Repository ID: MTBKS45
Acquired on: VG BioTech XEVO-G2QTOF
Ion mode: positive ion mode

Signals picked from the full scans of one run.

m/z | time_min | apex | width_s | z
99.515 | 10.72 | 3.5e2 | 1 | -
223.989 | 10.72 | 7.5e2 | 1 | -
575.514 | 10.72 | 5.1e2 | 1 | -
353.266 | 10.72 | 3.7e2 | 1 | -
182.988 | 10.73 | 4.5e2 | 1 | -
144.986 | 10.73 | 3.8e2 | 1 | -
140.997 | 10.73 | 7.1e2 | 1 | -
178.992 | 10.73 | 3.7e2 | 1 | -
131.535 | 10.73 | 4.7e2 | 1 | -
223.988 | 10.74 | 7.1e2 | 2 | 1
243.885 | 10.74 | 3.6e2 | 3 | -
575.505 | 10.74 | 6.0e2 | 2 | -
144.983 | 10.74 | 4.1e2 | 4 | -
160.986 | 10.75 | 3.4e2 | 2 | -
160.984 | 10.75 | 4.9e2 | 2 | -
140.998 | 10.75 | 6.4e2 | 1 | -
186.958 | 10.76 | 4.1e2 | 2 | -
140.995 | 10.77 | 4.8e2 | 2 | -
195.994 | 10.77 | 4.2e2 | 3 | -
131.533 | 10.77 | 4.4e2 | 1 | -
223.990 | 10.77 | 7.3e2 | 2 | -
286.907 | 10.77 | 4.0e2 | 2 | -
577.515 | 10.78 | 3.4e2 | 1 | -
282.912 | 10.78 | 3.4e2 | 1 | -
131.535 | 10.78 | 5.7e2 | 1 | -
140.997 | 10.78 | 4.3e2 | 1 | -
575.490 | 10.78 | 3.7e2 | 1 | -
149.986 | 10.78 | 3.3e2 | 0 | -
99.513 | 10.78 | 4.3e2 | 1 | -
158.963 | 10.79 | 5.4e2 | 2 | -
182.987 | 10.79 | 4.1e2 | 1 | -
575.507 | 10.80 | 6.7e2 | 1 | -
90.501 | 10.80 | 5.5e2 | 1 | -
89.505 | 10.80 | 5.7e2 | 1 | -
110.520 | 10.80 | 3.6e2 | 1 | -
165.985 | 10.80 | 3.5e2 | 1 | -
186.981 | 10.81 | 5.2e2 | 3 | -
243.884 | 10.81 | 3.3e2 | 2 | -
160.984 | 10.81 | 3.6e2 | 1 | -
112.520 | 10.81 | 7.3e2 | 2 | -
